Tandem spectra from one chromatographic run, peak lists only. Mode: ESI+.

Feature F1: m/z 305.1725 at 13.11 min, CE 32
(51.9401,126)
(67.9348,170)
(84.9375,80)
(84.9596,90)
(91.0534,65)
(201.8652,201)
(202.8732,698)
(203.8774,169)
(216.8882,101)
(217.8606,78)
(218.8690,902)
(219.8730,310)
(220.8840,999)
(221.8825,97)
(230.8651,59)
(234.8986,142)
(242.9042,100)
(245.1077,80)
(246.9008,63)
(258.8419,88)
(272.9491,65)
(273.1400,67)
(276.8517,140)
(276.9511,53)
(289.1377,46)
(290.9651,261)
(291.1530,159)

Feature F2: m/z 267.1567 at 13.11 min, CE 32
(80.9479,343)
(81.0701,350)
(84.9593,384)
(95.0852,290)
(106.9634,456)
(196.9096,243)
(235.1740,286)
(238.8759,350)
(252.8956,243)
(253.0708,324)
(255.1251,285)
(267.1552,999)

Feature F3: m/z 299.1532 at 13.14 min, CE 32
(84.9598,229)
(253.8526,112)
(254.8509,100)
(255.8627,178)
(267.1263,346)
(270.8215,104)
(281.0488,113)
(283.0435,137)
(285.0278,272)
(285.1370,999)
(285.8632,222)

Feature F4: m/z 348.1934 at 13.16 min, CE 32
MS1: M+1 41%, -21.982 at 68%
(139.0173,164)
(214.8034,138)
(218.1656,154)
(272.9850,400)
(302.7881,142)
(305.8547,158)
(348.1893,999)

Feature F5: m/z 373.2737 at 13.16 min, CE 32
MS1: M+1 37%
(130.0611,429)
(197.8550,356)
(355.2657,999)
(357.9180,419)

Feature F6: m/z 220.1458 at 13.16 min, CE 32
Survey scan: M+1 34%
(55.0410,25)
(55.9345,20)
(80.9480,23)
(84.9601,29)
(99.0799,42)
(116.9870,21)
(118.9805,22)
(144.9958,32)
(145.9671,40)
(160.9869,34)
(161.0133,50)
(162.0140,32)
(163.0064,103)
(163.0756,81)
(163.9772,40)
(174.0131,39)
(175.0067,70)
(191.9780,36)
(204.1469,241)
(205.1224,994)
(205.1670,39)
(206.0163,37)
(220.1433,999)

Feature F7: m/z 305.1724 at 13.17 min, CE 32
(51.9401,136)
(67.9353,209)
(84.9369,58)
(84.9596,98)
(102.9479,43)
(201.8648,264)
(202.8735,587)
(203.8809,203)
(216.8913,106)
(218.8685,999)
(219.8768,282)
(220.8840,925)
(221.8846,102)
(230.8680,80)
(234.8986,204)
(242.9032,121)
(245.1048,114)
(258.8405,94)
(273.1040,45)
(276.8539,137)
(276.9462,57)
(290.9642,246)
(291.9520,49)

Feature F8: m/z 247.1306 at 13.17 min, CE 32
(84.9601,272)
(99.0805,70)
(152.9946,68)
(158.9280,158)
(168.9226,70)
(171.0062,366)
(182.9421,86)
(183.9129,125)
(184.9116,277)
(185.0208,92)
(186.9245,110)
(189.0169,383)
(200.9499,124)
(201.0148,430)
(202.9237,95)
(203.0311,295)
(204.9363,91)
(205.0085,112)
(214.9586,80)
(215.0331,209)
(215.0919,80)
(217.0040,66)
(218.9568,94)
(219.0276,999)
(219.0816,117)
(219.0898,112)
(232.9276,318)
(233.0438,884)

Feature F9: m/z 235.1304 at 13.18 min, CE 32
(57.0703,217)
(80.9479,224)
(84.9597,769)
(98.9748,208)
(100.9914,225)
(106.9633,300)
(140.8954,509)
(158.9063,385)
(163.0278,405)
(179.1063,440)
(188.9163,297)
(188.9671,223)
(189.0438,711)
(203.0567,320)
(206.9258,578)
(207.0570,999)
(220.9066,293)
(220.9904,255)
(224.9383,218)

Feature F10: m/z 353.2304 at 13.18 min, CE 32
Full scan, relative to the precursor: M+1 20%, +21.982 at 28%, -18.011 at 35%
(80.9484,55)
(84.9589,31)
(149.8375,32)
(149.8647,30)
(203.8696,32)
(266.9856,51)
(274.9870,37)
(292.1624,36)
(353.2332,999)

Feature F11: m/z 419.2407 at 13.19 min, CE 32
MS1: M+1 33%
(80.9476,7)
(419.2406,999)

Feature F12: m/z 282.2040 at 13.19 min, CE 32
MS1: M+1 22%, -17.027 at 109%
(66.0081,51)
(84.9596,115)
(134.0966,40)
(174.1031,47)
(197.8948,39)
(250.1783,999)

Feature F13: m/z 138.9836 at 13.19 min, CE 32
(108.2173,999)
(127.3793,844)
(132.7982,895)

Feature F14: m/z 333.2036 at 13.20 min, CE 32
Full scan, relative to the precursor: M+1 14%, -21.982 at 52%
(80.9486,254)
(84.9601,367)
(127.0059,312)
(145.0186,520)
(163.0296,356)
(176.9895,221)
(202.8758,230)
(218.8693,936)
(220.8848,328)
(242.7526,213)
(273.1385,496)
(301.1323,999)
(305.8670,300)
(319.1420,321)

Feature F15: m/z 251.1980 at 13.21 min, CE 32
(80.9478,109)
(84.9598,179)
(98.9844,999)
(99.0799,141)
(116.9846,195)
(140.9846,263)
(143.0008,247)
(149.0234,942)
(155.0003,101)
(158.9935,156)
(161.0113,435)
(173.0115,677)
(173.0436,94)
(174.9908,253)
(177.0547,141)
(188.9696,253)
(189.0054,147)
(191.0242,101)
(205.1012,108)
(206.9798,294)
(218.9763,115)
(219.0170,190)
(219.0568,103)
(223.0261,300)
(233.0948,216)
(236.9905,158)
(241.0367,376)
(249.0429,116)

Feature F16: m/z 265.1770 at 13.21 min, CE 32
(56.9651,79)
(57.0705,21)
(71.9520,43)
(81.0699,14)
(84.9600,50)
(95.0865,22)
(96.9377,17)
(105.0013,29)
(114.9487,15)
(123.0102,17)
(146.9740,18)
(176.9034,13)
(187.0795,13)
(190.9885,20)
(202.9857,51)
(206.8660,15)
(220.9957,66)
(224.8724,16)
(227.9512,40)
(232.9398,21)
(232.9984,39)
(233.0847,308)
(236.9550,14)
(237.9092,31)
(251.0025,33)
(251.0314,22)
(251.0957,999)
(252.0985,25)

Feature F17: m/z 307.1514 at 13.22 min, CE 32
(80.9478,884)
(84.9592,476)
(84.9889,398)
(95.0859,408)
(152.8349,400)
(202.8730,618)
(218.8707,513)
(220.8785,719)
(222.8832,735)
(260.8981,679)
(275.1657,659)
(278.8510,999)

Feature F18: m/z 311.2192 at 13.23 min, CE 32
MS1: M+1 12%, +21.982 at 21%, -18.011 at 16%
(57.9303,18)
(72.9369,32)
(80.9479,33)
(84.9593,55)
(93.0706,24)
(146.9749,28)
(190.8752,27)
(218.8694,47)
(220.8846,21)
(225.0456,35)
(251.0965,43)
(265.0132,30)
(279.1035,25)
(293.2141,27)
(296.9172,34)
(302.7814,31)
(311.2191,999)

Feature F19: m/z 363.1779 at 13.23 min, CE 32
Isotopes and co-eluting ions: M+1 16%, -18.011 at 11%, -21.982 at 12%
(216.8751,38)
(222.8998,63)
(331.1538,69)
(363.1740,999)

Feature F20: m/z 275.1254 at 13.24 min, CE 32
(84.9597,999)
(139.0747,216)
(190.8972,233)
(214.9673,227)
(215.0979,342)
(220.8806,371)
(222.8801,222)
(228.9754,264)
(229.0765,254)
(233.1070,786)
(246.8475,271)
(260.9007,250)

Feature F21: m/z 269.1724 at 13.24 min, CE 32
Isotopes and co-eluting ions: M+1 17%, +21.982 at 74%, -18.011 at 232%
(80.9471,226)
(84.9593,502)
(95.0848,149)
(108.9587,148)
(139.0726,220)
(173.0486,380)
(175.0446,387)
(183.9119,300)
(193.0538,215)
(201.9244,151)
(210.9344,999)
(222.8985,347)
(228.9474,513)
(237.0742,251)
(239.0816,165)
(240.9084,308)
(241.1308,161)
(251.2024,304)
(254.1043,629)
(255.0791,165)
(255.1325,167)
(255.9680,297)

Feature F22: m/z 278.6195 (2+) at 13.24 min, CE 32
(57.0701,174)
(72.9366,140)
(76.0391,391)
(81.0699,125)
(84.9598,368)
(109.1010,140)
(142.9384,732)
(145.0165,206)
(149.0238,999)
(158.9953,256)
(174.9897,142)
(177.0067,165)
(189.0052,159)
(190.8736,185)
(204.9986,126)
(208.8826,254)
(215.0591,482)
(216.5942,148)
(217.0011,261)
(232.9251,326)
(233.0685,214)
(235.0110,317)
(236.8775,163)
(247.0112,312)
(250.0782,151)
(250.8489,174)
(251.0810,311)
(265.0264,190)

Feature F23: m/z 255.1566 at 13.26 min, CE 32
(80.9474,90)
(84.9598,999)
(102.9699,83)
(139.0732,151)
(146.9786,101)
(164.9888,256)
(168.9262,86)
(183.0008,87)
(185.9279,64)
(186.9354,99)
(190.9699,148)
(195.0008,270)
(196.9198,151)
(196.9567,150)
(203.9394,100)
(208.9786,343)
(211.0275,64)
(213.0101,473)
(214.9304,59)
(222.9948,569)
(223.0638,59)
(225.0408,79)
(226.9824,257)
(227.0272,106)
(227.0975,90)
(231.0184,76)
(240.9391,105)
(241.0057,400)

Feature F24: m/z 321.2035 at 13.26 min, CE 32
(56.9701,200)
(80.9479,259)
(82.9445,217)
(84.9603,248)
(204.8707,456)
(206.8877,244)
(215.0957,618)
(216.8754,230)
(222.8824,244)
(233.1077,789)
(249.0817,284)
(251.1209,219)
(289.1096,999)
(306.9420,297)

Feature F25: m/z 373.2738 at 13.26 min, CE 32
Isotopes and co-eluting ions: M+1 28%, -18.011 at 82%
(81.0688,125)
(147.1180,130)
(148.8377,133)
(199.1476,218)
(355.2652,999)

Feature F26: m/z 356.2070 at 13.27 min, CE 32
(58.0655,500)
(86.0965,999)
(87.9501,326)
(134.1187,398)
(165.0905,418)
(167.0332,413)
(202.8747,455)
(233.1055,568)

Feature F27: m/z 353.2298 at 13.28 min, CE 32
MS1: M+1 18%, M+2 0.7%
(353.0228,7)
(353.2295,999)
(353.3895,9)
(353.4317,7)

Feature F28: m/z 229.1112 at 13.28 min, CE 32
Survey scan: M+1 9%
(56.9651,115)
(71.9522,58)
(72.9593,25)
(81.0693,17)
(83.0850,17)
(84.9594,34)
(95.0857,35)
(96.0886,23)
(97.1007,13)
(109.1005,18)
(110.1042,23)
(134.1043,14)
(152.9315,15)
(166.9448,21)
(168.9245,20)
(169.9245,14)
(176.1514,49)
(182.9385,39)
(194.1622,33)
(196.9559,32)
(197.0852,258)
(197.1255,14)
(200.9513,17)
(204.9375,16)
(214.9680,21)
(215.0553,19)
(215.0957,999)
(218.8679,12)

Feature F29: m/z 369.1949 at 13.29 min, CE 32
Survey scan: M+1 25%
(80.9475,6)
(95.0857,6)
(199.0659,7)
(211.0648,13)
(213.0788,6)
(221.0851,22)
(223.0627,14)
(225.0798,9)
(229.0757,23)
(237.0785,14)
(239.0952,51)
(241.0719,38)
(243.0891,14)
(255.0897,15)
(257.1077,19)
(259.0839,22)
(333.1724,21)
(351.1812,27)
(355.0634,6)
(355.2059,8)
(369.1945,999)

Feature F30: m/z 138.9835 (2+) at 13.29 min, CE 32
(83.0137,891)
(181.9343,999)

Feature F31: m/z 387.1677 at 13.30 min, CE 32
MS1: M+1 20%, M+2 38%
(121.0656,11)
(131.0007,14)
(143.0011,12)
(156.9792,10)
(157.0160,11)
(158.9954,17)
(170.9943,28)
(173.0108,27)
(174.9914,40)
(185.0105,20)
(187.0257,10)
(189.0072,42)
(199.0266,13)
(203.0214,18)
(213.0449,14)
(215.0958,18)
(233.1057,28)
(239.0565,18)
(259.0484,30)
(277.0583,23)
(299.1099,10)
(300.1226,12)
(345.1180,9)
(351.1480,11)
(355.2081,14)
(369.1906,32)
(385.1505,27)
(387.1670,999)

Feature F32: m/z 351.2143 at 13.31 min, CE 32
(67.9359,72)
(80.9485,41)
(139.0172,51)
(200.8588,60)
(201.8660,62)
(202.8740,326)
(203.8804,72)
(216.8909,55)
(218.8679,342)
(219.8726,75)
(220.8855,321)
(230.8731,47)
(241.1805,45)
(258.8647,71)
(272.9824,93)
(274.9821,156)
(286.9296,45)
(304.9442,294)
(322.9563,455)
(336.9356,100)
(351.2142,999)

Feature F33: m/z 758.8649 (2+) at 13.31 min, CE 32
(405.8745,275)
(437.9284,187)
(439.9166,427)
(453.9252,250)
(596.9036,358)
(598.8896,999)
(599.8929,500)
(613.8942,208)

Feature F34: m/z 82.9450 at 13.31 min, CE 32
(55.0546,999)
(56.0498,699)

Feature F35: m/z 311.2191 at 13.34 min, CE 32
(279.2115,28)
(311.2195,999)

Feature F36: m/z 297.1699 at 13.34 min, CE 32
(51.9360,15)
(73.0469,33)
(84.9597,29)
(91.0574,15)
(102.9475,17)
(167.0705,37)
(208.8836,27)
(223.1331,999)
(225.0454,16)
(248.9861,19)
(250.8986,23)
(253.8660,75)
(265.0190,52)
(265.1450,101)
(266.9950,31)
(268.8217,40)
(279.2286,37)
(281.0523,120)
(283.0320,222)
(283.1005,31)
(283.1629,22)
(284.0214,15)
(285.0477,34)

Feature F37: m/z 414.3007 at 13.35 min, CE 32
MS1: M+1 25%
(76.0392,255)
(81.0698,88)
(95.0855,106)
(105.0700,56)
(107.0859,106)
(109.1011,76)
(119.0852,76)
(121.1016,94)
(133.1012,108)
(135.1164,131)
(145.1011,76)
(147.1165,120)
(149.1336,112)
(158.0812,204)
(159.1168,114)
(161.1321,142)
(175.1486,148)
(177.1284,80)
(185.1335,68)
(187.1487,61)
(189.1646,104)
(201.1637,265)
(213.1651,57)
(215.1800,194)
(238.1446,60)
(321.2584,233)
(339.2677,375)
(414.2976,999)

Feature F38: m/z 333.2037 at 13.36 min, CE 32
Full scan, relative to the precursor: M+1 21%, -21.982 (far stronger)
(84.9607,247)
(119.0855,486)
(218.8694,999)
(220.8882,323)
(291.0983,858)
(301.1318,353)
(305.8613,260)

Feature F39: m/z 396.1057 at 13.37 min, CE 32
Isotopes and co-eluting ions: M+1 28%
(159.1273,243)
(245.0796,658)
(311.2087,526)
(396.1055,999)

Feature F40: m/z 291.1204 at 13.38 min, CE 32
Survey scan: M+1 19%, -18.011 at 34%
(202.8743,432)
(218.8699,999)
(220.8825,332)
(269.3374,274)
(276.9470,287)

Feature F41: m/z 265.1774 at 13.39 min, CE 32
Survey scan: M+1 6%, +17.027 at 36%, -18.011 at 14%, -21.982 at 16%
(69.0690,25)
(72.9369,31)
(84.9594,87)
(95.0855,31)
(96.9379,51)
(98.9751,26)
(146.9754,48)
(190.9851,47)
(202.9854,95)
(206.8654,31)
(208.8821,57)
(218.9124,25)
(220.9448,38)
(220.9953,127)
(223.1338,37)
(227.9518,106)
(232.9955,78)
(234.9602,51)
(236.8775,34)
(236.9543,55)
(237.9078,75)
(243.9635,38)
(250.9006,39)
(251.0051,71)
(251.0917,176)
(265.1813,999)

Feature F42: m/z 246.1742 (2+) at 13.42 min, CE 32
(56.9651,261)
(83.0856,83)
(93.0704,147)
(95.0859,164)
(107.0856,235)
(109.1011,84)
(121.1011,136)
(135.1169,648)
(153.1276,75)
(157.0543,592)
(165.9007,71)
(167.9177,71)
(168.9256,75)
(175.0646,800)
(183.9122,999)
(185.9288,136)
(193.0748,89)
(199.9433,312)
(201.9231,227)
(203.9379,118)
(213.9582,291)
(217.9536,441)
(219.0265,69)
(231.9661,198)
(233.0435,90)
(257.1423,407)
(265.1480,108)
(283.1565,146)

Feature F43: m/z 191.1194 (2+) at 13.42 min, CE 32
(55.0546,16)
(57.0702,17)
(69.0700,29)
(83.0857,91)
(93.0700,29)
(95.0855,15)
(97.1007,17)
(107.0857,91)
(109.1018,31)
(119.0856,40)
(121.1015,185)
(123.1168,14)
(126.9271,12)
(127.9568,32)
(133.1021,16)
(135.1170,999)
(145.9669,21)
(149.1327,91)

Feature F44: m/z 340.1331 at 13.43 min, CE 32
(80.9480,340)
(84.9589,384)
(100.1119,999)
(167.0363,353)
(183.9054,278)
(221.8823,363)
(308.1136,780)
(311.9290,321)
(325.1114,335)

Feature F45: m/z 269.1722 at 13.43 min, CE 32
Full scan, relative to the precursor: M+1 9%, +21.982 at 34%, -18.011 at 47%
(57.0710,25)
(80.9477,20)
(84.9598,52)
(108.9607,21)
(109.1025,18)
(121.1013,16)
(139.0730,25)
(153.0928,22)
(157.1026,17)
(173.0496,38)
(175.0444,41)
(181.0857,24)
(183.9133,24)
(193.0546,35)
(209.1172,25)
(210.9366,128)
(213.1139,39)
(222.9001,39)
(228.9475,46)
(255.9679,40)
(269.1733,999)

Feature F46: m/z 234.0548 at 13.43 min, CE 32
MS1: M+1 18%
(55.9350,281)
(72.9376,366)
(80.9482,128)
(84.9604,266)
(90.9479,308)
(100.9913,134)
(102.9485,247)
(116.9643,158)
(132.9580,136)
(142.9808,208)
(144.9603,118)
(145.0495,724)
(156.0426,144)
(173.0504,205)
(174.0517,783)
(202.0116,136)
(202.0481,999)
(220.0348,186)

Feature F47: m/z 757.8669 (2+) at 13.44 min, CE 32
(302.8007,315)
(332.0670,185)
(439.9142,594)
(596.8891,224)
(598.8942,999)
(599.8892,284)
(612.8991,354)
(757.8616,799)
(916.8295,261)

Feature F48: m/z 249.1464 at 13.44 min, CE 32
(152.9479,475)
(156.8910,466)
(170.9572,513)
(184.8844,622)
(184.9733,312)
(188.9688,545)
(202.8952,999)
(202.9848,565)
(220.9076,323)

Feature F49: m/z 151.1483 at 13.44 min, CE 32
(55.9351,13)
(56.9425,121)
(72.9373,290)
(74.9529,65)
(84.9598,47)
(86.9531,559)
(88.9328,72)
(88.9685,819)
(89.9399,54)
(90.9484,68)
(95.0852,18)
(101.0080,16)
(102.9481,204)
(104.9635,999)
(105.9650,17)
(106.9437,27)
(106.9638,26)
(106.9790,11)
(108.9588,14)
(109.1022,13)
(114.9588,11)
(116.9474,11)
(118.9439,23)
(118.9791,461)
(119.0193,20)
(122.9735,46)
(136.9538,18)
(136.9897,113)

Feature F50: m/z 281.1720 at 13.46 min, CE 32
(81.0700,352)
(84.9595,927)
(95.0853,624)
(133.1012,298)
(165.0908,999)
(169.0459,596)
(180.8900,540)
(202.8966,467)
(208.8833,596)
(223.9925,319)
(225.8818,358)
(226.8904,387)
(235.0574,410)
(238.8934,367)
(253.8830,457)

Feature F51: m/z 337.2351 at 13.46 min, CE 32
(56.9653,94)
(139.0775,92)
(161.1340,199)
(190.8732,136)
(201.8652,130)
(202.8757,435)
(203.8775,103)
(208.8840,320)
(216.8873,140)
(218.8677,999)
(219.8721,165)
(220.8838,467)
(230.8693,131)
(253.9438,87)
(258.8641,255)
(279.1908,138)
(290.9604,278)
(308.9063,329)
(308.9780,132)
(319.2327,98)
(322.9211,258)
(323.1256,131)

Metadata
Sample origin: Homo sapiens
MS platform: Thermo Q Exactive HF-X Orbitrap
This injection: material: NIST SRM 1950 blood plasma; run type: standard; chromatography: Reversed phase; Acquity UPLC HSS T3 C18 (100 x 2.1mm, 1.8um)
Title: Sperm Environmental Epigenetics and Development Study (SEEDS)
